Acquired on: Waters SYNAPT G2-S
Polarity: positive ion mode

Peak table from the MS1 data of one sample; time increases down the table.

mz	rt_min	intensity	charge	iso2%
1036.017	7.63	1.4e3	-	-
1100.109	7.65	2.3e3	-	-
1099.876	7.65	1.8e3	3	-
935.923	7.65	1.8e3	-	-
1099.690	7.65	1.7e3	2	-
1039.827	7.65	1.6e3	-	-
227.175	7.65	1.4e3	-	-
1099.790	7.67	2.8e3	-	-
1049.690	7.67	1.9e3	-	-
983.541	7.67	1.7e3	-	-
1038.017	7.67	1.7e3	-	-
1099.847	7.69	2.9e3	-	-
1100.824	7.69	2.3e3	1	-
1049.524	7.69	2.1e3	-	-
1112.609	7.69	1.8e3	-	-
985.439	7.69	1.7e3	-	-
140.068	7.69	1.7e3	-	-
1167.886	7.69	1.7e3	-	-
1101.770	7.69	1.6e3	-	-
1036.837	7.69	1.5e3	-	-
1102.373	7.69	1.5e3	-	-
1099.957	7.71	2.7e3	-	-
1038.743	7.71	2.7e3	-	-
983.699	7.71	2.1e3	-	-
1096.780	7.71	1.8e3	-	-
1111.442	7.71	1.8e3	-	-
1100.347	7.71	1.8e3	1	-
1098.612	7.71	1.5e3	-	-
1167.771	7.71	1.5e3	2	-
995.499	7.71	1.5e3	-	-
1037.571	7.71	1.4e3	-	-
1099.760	7.72	2.0e3	-	-
208.944	7.72	2.0e3	-	-
936.215	7.72	1.8e3	-	-
1181.962	7.72	1.7e3	-	-
1097.922	7.72	1.6e3	-	-
1167.830	7.72	1.5e3	-	-
1169.835	7.72	1.5e3	-	-
1100.927	7.72	1.2e3	-	-
1100.584	7.74	2.5e3	1	57
1050.357	7.74	1.9e3	2	-
1101.236	7.74	1.7e3	-	-
1100.054	7.74	1.6e3	-	-
1049.463	7.74	1.4e3	-	-
984.970	7.76	2.5e3	-	-
1099.595	7.76	2.0e3	-	-
1098.073	7.76	1.5e3	-	-
1112.035	7.76	1.4e3	-	-
1096.430	7.76	1.3e3	-	-
1039.305	7.78	2.7e3	-	-
1100.855	7.78	2.3e3	-	-
1050.635	7.78	1.9e3	-	-
1097.784	7.78	1.8e3	-	-
1098.421	7.78	1.6e3	-	-
1098.143	7.78	1.6e3	-	-
1181.761	7.78	1.5e3	-	-
1040.737	7.78	1.5e3	-	-
985.223	7.78	1.5e3	-	-
1167.713	7.78	1.4e3	-	-
1098.471	7.78	1.4e3	-	-
1169.116	7.78	1.3e3	-	-
934.973	7.79	2.4e3	-	-
984.181	7.79	2.1e3	-	-
1098.249	7.79	1.9e3	-	-
1169.644	7.79	1.7e3	-	-
1097.731	7.79	1.7e3	-	-
890.341	7.79	1.6e3	-	-
890.441	7.79	1.5e3	-	-
1112.287	7.79	1.3e3	-	-
148.977	7.79	1.3e3	-	-
1166.145	7.79	1.2e3	-	-
1040.467	7.82	2.0e3	-	-
1101.201	7.82	1.6e3	-	-
985.544	7.82	1.6e3	-	-
1169.421	7.82	1.5e3	-	-
1037.458	7.82	1.5e3	-	-
1100.433	7.84	2.6e3	-	-
983.964	7.84	2.1e3	-	-
1038.690	7.84	2.1e3	-	-
1101.380	7.84	1.9e3	-	-
1099.497	7.84	1.9e3	-	-
935.767	7.84	1.8e3	-	-
891.017	7.84	1.5e3	-	-
995.286	7.84	1.4e3	-	-
1037.663	7.84	1.4e3	-	-
890.397	7.84	1.1e3	-	-
891.254	7.85	2.2e3	-	-
1112.497	7.85	2.2e3	-	-
1038.288	7.85	1.9e3	-	-
1099.973	7.85	1.8e3	-	-
1040.630	7.85	1.6e3	-	-
163.076	7.85	1.4e3	-	-
1112.605	7.85	1.3e3	-	-
1167.581	7.85	1.3e3	-	-
1099.009	7.85	1.3e3	-	-
1050.802	7.87	2.0e3	-	-
1100.522	7.87	1.9e3	-	-
1039.106	7.87	1.7e3	-	-
934.753	7.87	1.6e3	-	-
190.933	7.87	1.5e3	-	-
1049.687	7.87	1.4e3	-	-
1097.553	7.87	1.4e3	-	-
1111.491	7.87	1.3e3	-	-
1170.702	7.87	1.2e3	-	-
249.157	7.89	2.8e3	-	-
1038.517	7.89	2.3e3	-	-
1038.556	7.89	1.7e3	-	-
1040.015	7.89	1.4e3	-	-
112.956	7.89	1.2e3	-	-
1100.450	7.90	2.3e3	-	-
1039.328	7.90	1.6e3	2	-
1098.896	7.90	1.4e3	-	-
1035.904	7.90	1.3e3	-	-
1037.073	7.90	1.3e3	-	-
1111.143	7.90	1.2e3	-	-
935.361	7.90	1.2e3	-	-
1169.458	7.92	2.0e3	-	-
1100.788	7.92	1.9e3	-	-
1099.905	7.92	1.8e3	2	-
1099.731	7.92	1.8e3	-	-
1111.438	7.92	1.5e3	-	-
1049.578	7.92	1.4e3	-	-
1097.675	7.92	1.3e3	-	-
1096.841	7.92	1.2e3	-	-
1037.127	7.92	1.1e3	-	-
1180.713	7.92	1.1e3	-	-
1168.885	7.92	1.1e3	-	-
1099.190	7.94	2.3e3	-	-
1039.635	7.94	2.3e3	-	-
1100.159	7.94	1.7e3	-	-
1099.610	7.94	1.6e3	-	-
995.339	7.94	1.5e3	-	-
1101.673	7.94	1.4e3	-	-
1040.410	7.94	1.3e3	-	-
1170.387	7.94	1.3e3	-	-
995.236	7.97	1.7e3	-	-
1098.665	7.97	1.6e3	-	-
1096.601	7.97	1.5e3	-	-
1037.907	7.97	1.4e3	-	-
984.558	7.97	1.2e3	-	-
1168.589	7.97	1.2e3	2	-
934.914	7.97	1.1e3	-	-
1112.319	7.98	1.8e3	-	-
1038.392	7.98	1.7e3	2	-
1038.446	7.98	1.7e3	-	-
934.716	7.98	1.5e3	-	-
1098.021	7.98	1.5e3	2	-
1168.705	7.98	1.1e3	-	-
1167.513	7.98	1.1e3	-	-
1050.470	8.00	2.1e3	-	-
984.228	8.00	1.5e3	-	-
1039.903	8.00	1.5e3	3	-
1038.797	8.02	2.2e3	-	-
1099.547	8.02	1.9e3	-	-
1040.297	8.02	1.3e3	-	-
985.124	8.02	1.1e3	-	-
1100.668	8.03	2.8e3	-	-
1100.953	8.03	1.7e3	1	-
984.176	8.03	1.7e3	-	-
1100.133	8.03	1.4e3	-	-
891.299	8.03	1.2e3	-	-
1181.529	8.03	1.2e3	-	-
1180.645	8.03	1.1e3	-	-
1101.254	8.05	1.4e3	-	-
1168.893	8.05	1.3e3	-	-
1097.951	8.05	1.3e3	-	-
1097.484	8.05	1.2e3	-	-
1169.040	8.05	1.2e3	-	-
983.013	8.05	9.4e2	-	-
1099.426	8.07	2.5e3	1	-
1099.663	8.07	1.9e3	-	-
1038.356	8.07	1.5e3	2	-
439.229	8.07	1.4e3	-	-
1168.140	8.07	1.3e3	1	-
935.910	8.07	1.3e3	-	-
1037.684	8.07	1.2e3	-	-
120.024	8.07	8.8e2	-	-
1038.639	8.09	1.7e3	-	-
1169.272	8.09	1.5e3	-	-
1100.269	8.09	1.4e3	-	-
1100.702	8.09	1.2e3	-	-
935.516	8.09	1.2e3	-	-
1098.608	8.09	1.2e3	-	-
936.620	8.09	1.1e3	-	-
1097.430	8.09	1.0e3	-	-
1101.014	8.09	9.9e2	-	-
985.963	8.09	9.6e2	-	-
1112.382	8.11	2.2e3	-	-
1099.431	8.11	1.5e3	-	-
1168.212	8.11	1.1e3	-	-
1049.685	8.11	1.1e3	-	-
1168.256	8.11	1.1e3	-	-
1036.683	8.11	1.1e3	-	-
1100.496	8.13	3.0e3	-	-
1099.853	8.13	1.2e3	-	-
935.614	8.13	1.2e3	-	-
1180.591	8.13	9.8e2	-	-
1169.404	8.15	1.9e3	-	-
1181.652	8.15	1.7e3	-	-
1099.081	8.15	1.6e3	-	-
1170.265	8.15	1.5e3	-	-
1099.727	8.15	1.5e3	-	-
1168.332	8.15	1.4e3	-	-
1112.424	8.15	1.2e3	-	-
982.330	8.15	1.0e3	1	-
122.019	8.15	9.8e2	-	-
1180.659	8.15	7.6e2	-	-
1112.557	8.16	1.3e3	-	-
1112.151	8.16	1.1e3	-	-
1101.893	8.16	1.0e3	-	-
288.289	8.18	3.1e3	-	-
1100.526	8.18	1.7e3	-	-
984.700	8.18	1.3e3	-	-
1112.328	8.18	1.2e3	-	-
1099.956	8.18	1.2e3	-	-
1112.674	8.18	1.1e3	-	-
1050.805	8.18	1.1e3	-	-
1038.569	8.20	1.5e3	-	-
1050.531	8.20	1.2e3	-	-
934.768	8.20	1.2e3	-	-
935.874	8.20	1.0e3	-	-
1168.827	8.20	1.0e3	2	-
1099.972	8.20	9.4e2	-	-
1100.908	8.22	1.2e3	-	-
1096.721	8.22	1.1e3	-	-
1181.711	8.22	1.1e3	-	-
995.440	8.22	1.0e3	-	-
158.003	8.22	1.0e3	-	-
1182.024	8.22	9.4e2	-	-
1037.911	8.22	8.6e2	-	-
1040.469	8.22	7.4e2	-	-
1050.581	8.23	1.8e3	-	-
1100.747	8.23	1.1e3	-	-
1037.017	8.23	1.1e3	-	-
1050.414	8.23	1.1e3	-	-
1169.522	8.23	1.0e3	-	-
935.006	8.23	7.4e2	-	-
1100.031	8.26	1.3e3	-	-
935.469	8.26	1.3e3	-	-
1111.075	8.26	1.1e3	-	-
995.180	8.26	8.9e2	-	-
1102.603	8.26	8.4e2	-	-
984.964	8.28	1.6e3	-	-
935.419	8.28	1.2e3	-	-
1112.026	8.28	1.0e3	-	-
1102.549	8.28	9.3e2	-	-
1168.522	8.28	7.8e2	-	-
1168.084	8.29	1.4e3	-	-
1112.610	8.29	9.4e2	-	-
1100.079	8.29	9.1e2	3	-
1050.356	8.29	8.5e2	-	-
1111.331	8.31	1.3e3	-	-
984.439	8.31	1.0e3	-	-
984.815	8.31	9.6e2	-	-
985.595	8.31	9.3e2	-	-
1111.376	8.31	8.9e2	-	-
1039.794	8.31	8.7e2	-	-
1097.959	8.33	1.2e3	-	-
1100.727	8.33	1.2e3	-	-
1181.598	8.33	9.5e2	-	-
268.263	8.35	1.2e3	-	-
372.310	8.35	1.1e3	-	-
984.168	8.35	1.0e3	-	-
1169.402	8.35	9.3e2	-	-
1103.321	8.35	8.7e2	-	-
995.399	8.35	8.3e2	-	-
1180.785	8.35	7.3e2	-	-
934.766	8.36	1.3e3	-	-
1112.503	8.36	1.2e3	-	-
936.112	8.36	1.1e3	-	-
104.009	8.36	9.9e2	-	-
1050.698	8.36	9.5e2	-	-
984.544	8.36	9.1e2	-	-
1100.877	8.36	8.1e2	-	-
934.913	8.38	1.4e3	-	-
1112.216	8.38	1.0e3	-	-
1039.300	8.38	1.0e3	3	-
984.280	8.38	7.8e2	-	-
145.035	8.41	1.2e3	-	-
1039.358	8.41	1.1e3	-	-
1099.912	8.41	8.9e2	-	-
1097.718	8.41	8.4e2	-	-
935.861	8.41	7.5e2	-	-
241.884	8.42	2.8e3	1	-
172.170	8.42	1.7e3	-	-
265.131	8.42	7.6e2	-	-
223.131	8.42	7.4e2	-	-
1112.080	8.42	7.4e2	-	-
1100.617	8.44	1.3e3	-	-
983.961	8.44	1.3e3	-	-
1168.269	8.44	1.0e3	-	-
985.013	8.44	1.0e3	-	-
1100.967	8.44	9.2e2	2	-
179.107	8.44	8.0e2	-	-
1112.430	8.44	7.6e2	-	-
1050.527	8.46	1.3e3	-	-
184.885	8.46	1.2e3	-	-
1099.485	8.46	1.0e3	-	-
1100.192	8.46	8.1e2	-	-
350.253	8.47	1.0e3	-	-
423.235	8.47	9.9e2	-	-
439.208	8.47	9.2e2	-	-
1099.478	8.47	7.5e2	-	-
1100.509	8.47	7.3e2	-	-
339.250	8.49	1.5e3	-	-
350.986	8.49	1.5e3	-	-
348.989	8.49	1.5e3	-	-
1039.736	8.49	9.3e2	-	-
1100.676	8.49	9.2e2	-	-
1097.904	8.49	8.5e2	-	-
1169.390	8.49	8.2e2	-	-
1100.213	8.49	7.8e2	-	-
1038.243	8.49	7.6e2	-	-
459.178	8.51	9.4e2	-	-
413.265	8.51	7.3e2	-	-
1112.370	8.51	7.3e2	-	-
1168.138	8.51	6.8e2	-	-
1101.776	8.51	6.8e2	-	-
1180.588	8.53	1.1e3	-	-
1099.544	8.53	1.1e3	-	-
1169.268	8.53	7.3e2	-	-
1100.829	8.53	7.2e2	2	-
984.649	8.53	6.9e2	-	-
111.968	8.55	7.5e2	-	-
255.231	8.57	1.7e3	-	-
213.889	8.59	1.3e3	-	-
316.320	8.59	9.8e2	-	-
146.961	8.59	8.0e2	-	-
1111.433	8.59	7.5e2	-	-
477.185	8.59	6.2e2	-	-
272.294	8.60	9.3e2	-	-
647.876	8.64	1.5e3	2	-
650.354	8.64	1.1e3	2	-
669.888	8.64	9.6e2	2	-
1101.484	8.64	7.4e2	-	-
603.850	8.66	2.9e3	2	-
625.863	8.66	2.2e3	2	-
579.359	8.66	2.1e3	2	-
584.316	8.66	1.9e3	-	-
570.288	8.66	1.8e3	2	-
601.373	8.66	1.6e3	2	-
606.328	8.66	1.6e3	2	-
592.302	8.66	1.5e3	-	-
628.340	8.66	1.4e3	2	-
614.315	8.66	1.3e3	2	-
623.385	8.66	1.2e3	2	-
611.837	8.66	1.1e3	-	-
645.398	8.66	1.0e3	-	-
1073.563	8.66	9.8e2	-	-
633.849	8.66	8.5e2	-	-
420.187	8.66	7.1e2	-	-
150.112	8.66	6.3e2	-	-
920.555	8.67	3.0e3	1	-
535.333	8.67	3.0e3	2	-
491.307	8.67	2.8e3	2	-
526.262	8.67	2.7e3	2	-
482.237	8.67	2.7e3	2	-
548.276	8.67	2.6e3	2	-
504.249	8.67	2.5e3	2	-
557.347	8.67	2.4e3	2	-
941.485	8.67	2.3e3	1	-
562.303	8.67	2.3e3	2	-
523.785	8.67	2.0e3	2	-
501.773	8.67	2.0e3	2	-
964.579	8.67	1.9e3	1	-
249.182	8.67	1.9e3	-	-
400.341	8.67	1.8e3	-	-
969.537	8.67	1.8e3	1	-
545.798	8.67	1.7e3	2	-
985.512	8.67	1.6e3	-	-
460.781	8.67	1.6e3	-	-
567.812	8.67	1.6e3	-	-
1013.564	8.67	1.6e3	-	-
457.746	8.67	1.3e3	-	-
482.794	8.67	1.3e3	-	-
1029.534	8.67	1.2e3	-	-
504.808	8.67	1.2e3	2	-
485.270	8.67	1.2e3	-	-
493.256	8.67	1.1e3	-	-
1008.607	8.67	1.1e3	-	-
1057.589	8.67	1.1e3	-	-
526.819	8.67	1.1e3	-	-
1101.615	8.67	9.3e2	-	-
548.833	8.67	9.1e2	-	-
1052.633	8.67	8.8e2	-	-
405.733	8.70	2.6e3	-	-
772.458	8.70	2.6e3	-	-
469.294	8.70	2.4e3	2	-
815.477	8.70	2.4e3	-	-
449.229	8.70	2.1e3	-	-
153.128	8.70	2.1e3	-	-
416.198	8.70	2.1e3	-	-
447.281	8.70	2.0e3	2	-
479.759	8.70	1.8e3	-	-
438.713	8.70	1.8e3	-	-
405.203	8.70	1.8e3	-	-
463.261	8.70	1.6e3	-	-
427.216	8.70	1.5e3	-	-
438.768	8.70	1.5e3	-	-
471.243	8.70	1.4e3	-	-
